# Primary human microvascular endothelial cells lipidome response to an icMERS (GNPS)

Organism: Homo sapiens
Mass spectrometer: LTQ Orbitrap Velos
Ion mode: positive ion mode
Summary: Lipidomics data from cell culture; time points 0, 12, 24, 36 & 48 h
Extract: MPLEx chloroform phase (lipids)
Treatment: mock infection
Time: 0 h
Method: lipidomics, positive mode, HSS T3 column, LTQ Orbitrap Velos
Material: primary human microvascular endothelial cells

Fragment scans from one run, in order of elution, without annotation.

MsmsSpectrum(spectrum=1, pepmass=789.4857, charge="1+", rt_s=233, productMz=[398.2394, 414.2344], abundance=[1000, 575])

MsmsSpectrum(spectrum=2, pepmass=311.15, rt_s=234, productMz=[123.0410, 128.9530, 137.0567, 139.0724, 165.0876, 179.0671, 179.1033, 181.0828, 183.0622, 193.0829, 195.0981, 221.1138, 223.0927, 223.1301, 237.1086, 237.1451, 241.1400, 251.1243, 251.1609, 253.1033, 253.1398, 293.1347], abundance=[642, 136, 191, 121, 148, 174, 127, 1000, 142, 223, 231, 156, 157, 169, 613, 151, 201, 337, 169, 184, 269, 174])

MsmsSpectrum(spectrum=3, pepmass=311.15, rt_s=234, productMz=[123.0421, 137.1039, 138.0906, 139.0717, 165.1284, 167.1419, 177.0547, 179.1025, 181.0584, 193.0732, 195.0917, 197.2048, 211.0012, 221.1144, 223.1519, 228.9964, 237.1430, 241.3005, 251.0988, 253.1057, 279.0444, 293.1360], abundance=[531, 253, 109, 179, 171, 108, 140, 317, 887, 302, 230, 139, 154, 173, 315, 126, 834, 276, 1000, 496, 190, 783])

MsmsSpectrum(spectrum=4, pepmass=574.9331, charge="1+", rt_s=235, productMz=[123.0404, 128.9530, 164.9195, 181.0825, 195.0968, 198.1844, 199.1790, 211.0929, 246.9225, 253.1400, 255.1195, 306.8511, 311.1821, 328.9253], abundance=[53, 60, 272, 71, 52, 109, 441, 32, 1000, 47, 45, 34, 43, 368])

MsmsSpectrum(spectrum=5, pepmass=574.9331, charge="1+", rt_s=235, productMz=[195.1456, 198.1444, 199.1104, 200.1899, 255.1554, 299.0397, 313.2455, 329.0614, 369.3093, 387.0870, 411.0845, 443.2755, 445.3140, 487.2965, 492.9048, 501.2854, 507.3800, 515.3989, 543.3223, 556.3589, 557.4003, 566.9326], abundance=[31, 112, 1000, 152, 47, 33, 34, 36, 50, 36, 69, 39, 39, 50, 669, 73, 31, 67, 32, 45, 87, 67])

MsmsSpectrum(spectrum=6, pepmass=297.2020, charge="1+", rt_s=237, productMz=[165.0788, 179.0961, 181.1445, 195.0918, 196.0999, 209.1416, 223.2154, 227.0917, 237.1745, 239.1349, 265.2378, 279.2228], abundance=[34, 75, 59, 195, 77, 35, 37, 1000, 37, 35, 60, 225])

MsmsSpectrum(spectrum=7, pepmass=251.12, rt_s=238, productMz=[123.0796, 128.9530, 129.0539, 140.1065, 149.0591, 163.1087, 178.0854, 187.1475, 191.1057, 191.1422, 193.0827, 195.1008, 205.1208, 233.1156, 233.1525, 251.1239], abundance=[17, 43, 7, 10, 26, 9, 18, 9, 7, 9, 195, 8, 32, 76, 18, 1000])

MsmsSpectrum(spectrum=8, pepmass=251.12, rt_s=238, productMz=[123.1037, 129.0222, 149.1380, 151.1926, 163.1704, 175.1304, 177.1970, 179.2106, 187.2105, 191.1267, 193.1118, 195.2020, 205.1685, 209.1327, 215.1324, 223.1887, 233.1353, 234.0443], abundance=[193, 75, 32, 32, 43, 77, 44, 35, 31, 139, 364, 68, 91, 144, 84, 33, 1000, 36])

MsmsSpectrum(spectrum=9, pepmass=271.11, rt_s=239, productMz=[123.0409, 123.1165, 125.0199, 128.9530, 137.0570, 138.0640, 139.0724, 140.1431, 181.0832, 183.0621, 189.0493, 197.0777, 197.1138, 198.1121], abundance=[112, 41, 30, 1000, 46, 63, 205, 71, 91, 145, 48, 256, 192, 41])

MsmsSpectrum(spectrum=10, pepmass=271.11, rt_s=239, productMz=[113.0264, 123.0328, 125.1295, 137.1417, 139.0535, 140.1638, 156.1727, 171.1519, 181.1776, 183.1922, 189.0911, 195.1627, 197.0655, 211.1438, 213.1611, 225.2642, 235.2622, 239.1756, 241.2636, 243.2276, 253.2465, 254.2452], abundance=[111, 193, 73, 245, 386, 141, 81, 79, 143, 175, 116, 60, 1000, 228, 49, 86, 45, 137, 48, 77, 528, 219])

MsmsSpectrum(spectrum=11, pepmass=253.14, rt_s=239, productMz=[111.0543, 113.1114, 123.0830, 125.1321, 137.0745, 140.1341, 151.1578, 153.0701, 165.1030, 177.1164, 179.0869, 180.1825, 183.1001, 193.1335, 195.1436, 197.1035, 207.2178, 211.2599, 217.1869, 221.2448, 235.1424, 236.2643], abundance=[42, 40, 181, 48, 47, 54, 41, 49, 98, 59, 142, 54, 198, 168, 360, 141, 118, 60, 113, 148, 1000, 83])

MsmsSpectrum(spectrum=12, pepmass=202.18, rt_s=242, productMz=[62.0759, 102.1172, 140.1539, 141.1410, 142.1532, 146.1927, 156.1688, 167.1558, 170.1855, 172.2102, 184.2092, 185.1014], abundance=[139, 1000, 43, 36, 36, 176, 48, 30, 82, 58, 228, 643])

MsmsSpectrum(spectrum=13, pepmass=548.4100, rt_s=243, productMz=[154.1251, 171.1207, 172.1120, 173.1127, 376.2539, 377.2455, 530.3714, 531.3264], abundance=[32, 1000, 779, 653, 137, 340, 37, 79])

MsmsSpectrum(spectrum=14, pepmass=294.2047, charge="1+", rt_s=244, productMz=[136.0614, 142.8390, 161.0961, 203.1055, 209.1282, 210.1109, 210.1304, 211.1136, 221.1163, 234.0037, 236.1322, 236.9608, 264.9919, 266.9705], abundance=[292, 81, 164, 410, 120, 90, 255, 93, 1000, 96, 124, 216, 833, 237])

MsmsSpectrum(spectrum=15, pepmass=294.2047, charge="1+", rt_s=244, productMz=[221.1503, 238.2096, 276.2887, 277.1989], abundance=[709, 54, 198, 1000])

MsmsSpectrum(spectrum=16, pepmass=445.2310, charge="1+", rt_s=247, productMz=[137.1434, 181.1746, 195.1979, 197.0268, 223.1017, 229.2481, 253.1978, 255.1096, 259.2335, 313.2279, 341.0667, 371.3019, 385.2846, 389.3266, 399.3971, 401.4458, 413.1852, 415.9328, 427.3248, 428.4377, 429.1557, 437.0314], abundance=[54, 110, 137, 37, 73, 36, 187, 102, 38, 131, 49, 278, 150, 55, 42, 42, 56, 51, 251, 127, 1000, 168])

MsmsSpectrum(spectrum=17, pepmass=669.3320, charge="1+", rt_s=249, productMz=[277.2968, 294.3328, 295.3421, 340.0019, 650.7783, 652.1870], abundance=[112, 32, 765, 223, 89, 1000])

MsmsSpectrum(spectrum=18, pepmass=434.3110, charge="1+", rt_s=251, productMz=[141.0460, 297.1712, 298.8459, 307.1945, 321.9360, 322.9585, 324.0525, 324.8506, 361.2500, 371.2501, 376.3178, 377.2342, 388.2805, 389.2831, 390.2121, 399.1309, 403.6753, 416.0520, 417.2121, 421.2630, 425.1700, 425.7874], abundance=[81, 85, 144, 71, 175, 384, 115, 104, 84, 93, 1000, 119, 96, 363, 70, 153, 80, 226, 514, 84, 112, 85])

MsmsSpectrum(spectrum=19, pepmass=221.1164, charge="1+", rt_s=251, productMz=[99.0434, 125.0590, 135.0797, 137.0591, 147.0799, 149.0591, 149.0956, 151.0747, 151.1111, 161.0957, 163.1115, 165.0539, 165.0904, 175.0752, 175.1110, 177.0903, 179.1060, 193.0852, 193.1215, 203.1059, 203.1423, 221.1163], abundance=[125, 12, 18, 40, 16, 86, 13, 22, 11, 16, 16, 168, 14, 14, 39, 7, 106, 32, 81, 85, 15, 1000])

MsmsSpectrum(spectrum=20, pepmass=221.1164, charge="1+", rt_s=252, productMz=[99.0880, 121.1253, 123.1646, 133.0392, 135.1128, 149.1016, 151.1230, 163.2072, 165.0340, 175.1782, 177.2029, 179.2166, 193.2043, 203.1302, 204.2382], abundance=[1000, 41, 52, 155, 59, 225, 37, 171, 793, 169, 48, 246, 78, 953, 51])

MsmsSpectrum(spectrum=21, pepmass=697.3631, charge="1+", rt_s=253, productMz=[305.3581, 323.3220, 340.0800, 678.7008, 680.3109], abundance=[156, 884, 246, 51, 1000])

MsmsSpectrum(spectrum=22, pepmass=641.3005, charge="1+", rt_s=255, productMz=[267.2605, 340.0334, 579.9170, 596.9808, 609.1794, 611.5920, 622.7044, 623.7242, 624.3586, 625.4778, 632.8950, 633.5282], abundance=[681, 270, 41, 64, 30, 30, 89, 250, 1000, 51, 56, 54])

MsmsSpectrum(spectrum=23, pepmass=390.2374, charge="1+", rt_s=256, productMz=[223.1619, 263.1878, 306.2065, 307.2077, 362.2981, 368.7780, 372.2526, 373.2631, 382.2153], abundance=[31, 32, 1000, 178, 38, 46, 117, 138, 447])

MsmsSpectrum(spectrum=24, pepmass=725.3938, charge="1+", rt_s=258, productMz=[340.1128, 351.3148, 680.9135, 708.3224], abundance=[161, 672, 33, 1000])

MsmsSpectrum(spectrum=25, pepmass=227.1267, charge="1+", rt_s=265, productMz=[57.9624, 114.0903, 153.1712, 163.1304, 167.1078, 169.0840, 181.2237, 191.1593, 195.1697, 208.1553, 209.1501, 210.2070], abundance=[76, 227, 49, 43, 80, 1000, 108, 135, 52, 124, 566, 107])

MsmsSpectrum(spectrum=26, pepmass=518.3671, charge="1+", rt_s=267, productMz=[142.1584, 143.1173, 143.1618], abundance=[339, 1000, 141])

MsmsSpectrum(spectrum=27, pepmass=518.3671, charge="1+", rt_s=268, productMz=[142.1605, 143.0958, 501.3419, 509.8388], abundance=[174, 1000, 163, 107])

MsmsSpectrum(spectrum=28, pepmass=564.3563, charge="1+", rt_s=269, productMz=[98.0959, 131.0695, 133.0853, 170.1526, 171.1470, 173.1633, 177.1111, 187.1432, 188.1469, 189.1495], abundance=[43, 46, 1000, 45, 86, 46, 180, 694, 478, 108])

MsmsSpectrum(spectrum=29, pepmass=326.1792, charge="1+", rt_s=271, productMz=[133.0491, 133.0853, 165.0876, 177.0753, 177.1114, 221.1012, 221.1374, 255.1556, 309.1532, 326.1823], abundance=[193, 1000, 61, 66, 127, 350, 89, 42, 206, 271])

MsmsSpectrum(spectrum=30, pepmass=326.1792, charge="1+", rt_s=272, productMz=[89.0725, 133.0491, 177.0741, 221.1079, 308.0041, 309.1724], abundance=[43, 182, 39, 300, 32, 1000])

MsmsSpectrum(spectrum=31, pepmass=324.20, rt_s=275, productMz=[138.1299, 140.1747, 152.0359, 165.0788, 169.1857, 181.1920, 193.0338, 209.1468, 211.1529, 240.1296, 251.1868, 253.2318, 255.2541, 265.1480, 266.3182, 267.1691, 278.2447, 279.2429, 289.1611, 292.1389, 306.2484, 307.2607], abundance=[75, 117, 88, 146, 77, 72, 104, 172, 343, 140, 101, 166, 1000, 72, 72, 207, 77, 153, 198, 72, 462, 248])

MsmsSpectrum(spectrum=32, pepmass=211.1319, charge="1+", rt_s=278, productMz=[107.0850, 109.0641, 109.1006, 111.0800, 115.0748, 119.0851, 121.1008, 123.0798, 123.1164, 127.0747, 133.1007, 137.0955, 147.1163, 151.0751, 151.1111, 153.0905, 165.0891, 165.1267, 169.1221, 175.1109, 193.1216, 211.1315], abundance=[69, 55, 78, 36, 57, 61, 37, 125, 92, 32, 35, 74, 305, 35, 1000, 90, 41, 176, 54, 144, 476, 604])

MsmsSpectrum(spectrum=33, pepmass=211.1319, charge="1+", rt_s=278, productMz=[109.1292, 123.0872, 137.1692, 147.1362, 149.0663, 151.1724, 153.0735, 165.1592, 169.1060, 175.0953, 193.1063], abundance=[42, 35, 36, 420, 40, 104, 67, 106, 91, 124, 1000])

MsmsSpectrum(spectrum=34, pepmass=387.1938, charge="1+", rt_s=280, productMz=[105.0693, 123.0411, 171.1486, 175.0148, 181.0830, 183.0622, 195.0986, 255.1194, 255.1565, 313.1609, 331.1291, 387.1980], abundance=[1000, 54, 31, 36, 96, 167, 118, 249, 37, 64, 76, 224])

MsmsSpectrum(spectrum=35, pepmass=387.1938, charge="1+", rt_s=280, productMz=[97.0454, 105.0507, 119.0366, 123.0401, 127.0133, 137.0377, 145.0961, 171.1281, 181.0922, 183.0437, 195.0860, 197.0532, 233.0450, 253.1248, 255.1317, 263.0499, 265.1171, 281.0526, 313.1497, 327.2019, 331.1576, 369.2282], abundance=[53, 1000, 72, 57, 155, 85, 67, 188, 152, 219, 305, 101, 66, 57, 625, 170, 125, 453, 401, 126, 483, 128])

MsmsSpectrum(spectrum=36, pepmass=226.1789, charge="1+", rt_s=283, productMz=[93.0689, 95.0848, 97.1005, 107.0849, 111.0798, 114.0906, 121.1005, 123.1162, 124.1114, 125.0954, 128.1066, 138.1270, 163.1474, 173.1317, 180.1739, 181.1578, 190.1586, 191.1425, 198.1843, 208.1686, 209.1525, 226.1792], abundance=[21, 69, 48, 57, 31, 33, 61, 21, 39, 20, 25, 32, 319, 78, 510, 167, 31, 23, 210, 603, 75, 1000])

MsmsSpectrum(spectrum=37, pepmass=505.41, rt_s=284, productMz=[130.1412, 376.2672, 376.8778, 433.1920, 462.2549, 475.2347, 476.1996, 488.2220], abundance=[1000, 903, 38, 78, 38, 216, 120, 84])

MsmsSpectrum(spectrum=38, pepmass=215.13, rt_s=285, productMz=[95.1088, 97.0677, 99.1294, 115.1569, 117.1041, 121.0627, 123.0728, 137.1607, 139.1636, 155.1511, 156.1186, 157.2039, 168.1398, 169.1098, 179.1888, 181.1328, 187.1263, 197.1727, 198.1914], abundance=[103, 1000, 118, 38, 41, 216, 574, 83, 44, 197, 38, 139, 104, 72, 132, 166, 138, 497, 86])

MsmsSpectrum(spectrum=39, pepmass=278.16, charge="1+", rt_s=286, productMz=[99.1379, 109.1218, 111.0038, 123.1079, 137.0854, 143.0353, 149.1048, 165.1406, 181.1975, 194.1298, 201.1033, 204.1991, 205.1597, 215.0874, 218.1771, 222.2201, 232.1373, 243.1339, 246.2654, 247.1825, 260.1214, 261.2275], abundance=[56, 61, 43, 48, 53, 85, 65, 58, 102, 48, 41, 124, 98, 1000, 92, 151, 59, 234, 67, 46, 790, 396])

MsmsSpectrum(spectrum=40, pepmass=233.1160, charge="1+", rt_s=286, productMz=[149.0592, 205.1214, 233.1164], abundance=[787, 1000, 457])

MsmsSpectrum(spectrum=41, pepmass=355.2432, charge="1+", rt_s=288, productMz=[165.0612, 195.0547, 209.1273, 241.1223, 277.1360, 285.1252, 309.2489, 337.1847], abundance=[59, 562, 36, 1000, 125, 789, 42, 41])

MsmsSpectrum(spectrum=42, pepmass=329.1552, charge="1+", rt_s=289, productMz=[95.0471, 123.0441, 125.0295, 137.0087, 138.0752, 139.0562, 181.0813, 183.0777, 195.1038, 197.0587, 211.2296, 237.1388, 239.1454, 251.0471, 253.0598, 255.1086, 269.1152, 271.0663, 311.1882, 312.1949], abundance=[34, 143, 36, 313, 68, 33, 196, 374, 189, 374, 44, 56, 60, 123, 220, 1000, 123, 43, 198, 49])

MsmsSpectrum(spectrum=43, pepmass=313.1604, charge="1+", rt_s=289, productMz=[123.0410, 137.0563, 138.0646, 140.1430, 181.0829, 183.0621, 195.0985, 239.1255, 255.1191, 283.1128, 313.1606], abundance=[58, 21, 63, 15, 462, 225, 94, 15, 87, 18, 1000])

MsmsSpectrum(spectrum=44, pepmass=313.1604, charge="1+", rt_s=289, productMz=[123.1070, 137.1005, 138.0822, 139.0612, 169.1350, 181.0720, 183.0701, 195.1107, 197.1599, 205.1343, 225.2193, 239.1947, 253.2248, 255.1227, 257.2421, 267.2931, 268.2410, 277.2686, 281.1859, 283.1878, 295.1348, 296.1402], abundance=[168, 148, 73, 52, 54, 1000, 394, 657, 67, 57, 90, 145, 116, 553, 63, 93, 57, 72, 108, 58, 716, 61])

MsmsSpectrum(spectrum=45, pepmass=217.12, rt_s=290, productMz=[98.0989, 113.1144, 129.0315, 149.1551, 155.0806, 156.1049, 159.1799, 161.1490, 170.2180, 172.1770, 173.0898, 175.1846, 183.1115, 187.2045, 189.2336, 199.1301, 200.2321], abundance=[259, 142, 72, 47, 760, 174, 52, 51, 47, 87, 832, 77, 36, 190, 149, 1000, 95])

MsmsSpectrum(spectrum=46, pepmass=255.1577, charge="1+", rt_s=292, productMz=[109.1006, 137.0956, 139.0748, 149.1319, 151.1475, 191.1424, 193.1580, 195.1372, 237.1475, 255.1567], abundance=[47, 44, 39, 32, 55, 41, 58, 1000, 33, 134])

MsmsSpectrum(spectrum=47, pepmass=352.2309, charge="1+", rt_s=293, productMz=[95.1070, 97.0571, 99.0871, 101.1366, 111.0709, 113.0619, 115.0868, 123.1292, 125.0470, 131.0766, 139.0713, 141.1757, 171.1522, 179.1116, 231.1171, 255.0956, 271.1628, 278.2062, 289.0209, 307.3140, 334.2088, 335.2831], abundance=[70, 294, 146, 210, 160, 575, 60, 168, 38, 89, 47, 45, 82, 52, 47, 198, 57, 149, 1000, 61, 854, 190])

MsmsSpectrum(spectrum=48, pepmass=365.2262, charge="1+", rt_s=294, productMz=[123.1147, 140.1777, 165.1410, 195.0909, 221.1817, 231.2384, 233.0826, 235.2089, 251.2586, 277.1153, 291.1349, 293.2329, 295.1855, 305.2495, 307.1718, 309.0862, 319.1790, 320.2172, 321.2979, 333.1883, 347.2224, 348.2612], abundance=[50, 47, 42, 45, 41, 63, 53, 50, 77, 63, 60, 68, 136, 167, 152, 45, 152, 1000, 44, 59, 748, 302])

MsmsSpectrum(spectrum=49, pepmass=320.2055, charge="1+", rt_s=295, productMz=[113.0239, 123.0788, 127.0731, 139.1170, 157.1534, 167.1902, 185.1222, 195.2357, 211.0729, 227.1065, 235.1623, 245.1942, 249.2256, 257.3067, 267.1480, 274.2236, 285.1103, 302.2553, 303.1782], abundance=[252, 136, 100, 113, 46, 64, 274, 45, 37, 134, 140, 129, 62, 43, 78, 47, 500, 426, 1000])

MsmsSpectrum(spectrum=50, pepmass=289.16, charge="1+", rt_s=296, productMz=[149.1169, 154.1116, 161.2117, 167.2095, 191.2303, 195.2037, 201.1340, 215.2281, 225.1602, 227.2252, 229.2664, 231.1432, 233.1187, 243.2913, 245.2623, 247.2014, 253.1187, 254.1428, 257.2270, 261.2153, 271.1828, 272.1931], abundance=[104, 42, 43, 64, 34, 34, 40, 55, 33, 36, 112, 127, 108, 145, 43, 42, 146, 55, 37, 92, 1000, 369])

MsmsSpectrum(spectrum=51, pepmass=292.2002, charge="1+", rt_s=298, productMz=[97.1366, 131.1671, 145.1367, 150.0824, 164.1402, 169.1899, 187.1871, 209.1167, 210.0900, 219.2120, 221.2218, 222.1862, 229.1566, 232.2076, 233.2097, 236.1803, 246.3080, 247.2237, 257.2086, 260.1623, 274.1563, 275.1049], abundance=[76, 130, 52, 43, 68, 136, 46, 953, 322, 69, 201, 125, 99, 49, 84, 72, 69, 167, 160, 127, 753, 1000])

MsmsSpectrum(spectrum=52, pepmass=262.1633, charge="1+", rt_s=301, productMz=[97.1229, 109.1239, 111.1376, 139.1780, 140.0521, 149.1768, 163.2031, 171.1442, 185.2301, 189.1222, 203.1489, 204.2103, 205.1541, 206.1155, 216.1367, 217.1339, 227.0584, 230.2090, 234.2643, 235.2395, 244.2598, 245.1904], abundance=[151, 126, 104, 127, 47, 170, 41, 57, 73, 52, 40, 68, 63, 40, 78, 343, 445, 97, 60, 59, 403, 1000])

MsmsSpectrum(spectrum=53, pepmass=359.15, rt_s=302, productMz=[91.0535, 105.0329, 123.0410, 211.0935, 271.1131, 302.1848, 303.1881], abundance=[1000, 81, 47, 33, 38, 759, 442])

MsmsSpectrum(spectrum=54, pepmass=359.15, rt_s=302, productMz=[91.0759, 97.0764, 105.0584, 109.0541, 123.0521, 127.0145, 137.0556, 145.0535, 195.1343, 197.1392, 211.1672, 219.1765, 231.0685, 233.1639, 249.0671, 251.1126, 267.1009, 271.1949, 285.1156, 302.2265, 303.2261, 341.1523], abundance=[247, 110, 66, 42, 78, 335, 51, 169, 35, 54, 43, 77, 92, 45, 304, 1000, 511, 137, 59, 789, 709, 410])

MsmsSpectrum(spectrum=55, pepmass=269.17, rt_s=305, productMz=[109.1308, 123.0638, 137.1355, 140.1146, 151.1227, 163.1104, 165.1248, 167.0837, 169.1046, 177.1920, 181.0394, 189.1993, 191.1182, 195.1156, 205.1355, 207.1648, 209.1372, 223.1666, 233.1416, 237.1664, 251.1376, 252.1088], abundance=[31, 62, 37, 54, 32, 34, 37, 34, 33, 34, 71, 34, 35, 96, 105, 33, 103, 130, 270, 70, 1000, 45])

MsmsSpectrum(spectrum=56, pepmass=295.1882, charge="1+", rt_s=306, productMz=[99.0543, 119.0670, 123.0760, 135.1483, 137.1386, 141.1504, 149.1407, 157.0654, 159.1398, 165.0688, 177.1282, 179.1475, 195.0863, 219.2180, 221.1587, 222.1579, 235.2747, 237.2011, 249.1775, 259.2060, 277.2258, 278.2005], abundance=[86, 78, 285, 90, 195, 57, 120, 129, 257, 69, 194, 214, 61, 61, 254, 222, 72, 212, 115, 117, 1000, 372])

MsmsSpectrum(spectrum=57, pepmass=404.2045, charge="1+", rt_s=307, productMz=[123.1040, 197.1395, 253.2035, 255.0940, 256.2500, 267.2375, 323.2189, 330.1681, 341.1471, 359.1849, 369.2485, 376.3553, 386.3129, 387.2210], abundance=[36, 34, 75, 46, 57, 34, 31, 85, 182, 1000, 47, 46, 145, 521])

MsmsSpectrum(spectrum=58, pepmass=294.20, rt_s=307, productMz=[210.1166, 221.1011, 236.2176, 277.1275], abundance=[41, 815, 31, 1000])

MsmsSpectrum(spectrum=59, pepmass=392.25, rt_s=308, productMz=[290.1820, 307.1836, 308.1953, 374.2420, 392.2522], abundance=[37, 43, 1000, 507, 519])

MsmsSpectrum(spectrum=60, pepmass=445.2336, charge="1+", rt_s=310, productMz=[123.0411, 137.0567, 139.0723, 140.0802, 151.0717, 179.1033, 181.0828, 183.0621, 195.0984, 197.0775, 197.1141, 237.1453, 239.1242, 253.1399, 255.1189, 255.1553, 297.1660, 311.1814, 313.1607, 371.2027, 385.2531, 445.2385], abundance=[86, 86, 68, 33, 29, 29, 314, 125, 474, 42, 47, 97, 193, 463, 73, 34, 79, 146, 272, 382, 77, 1000])
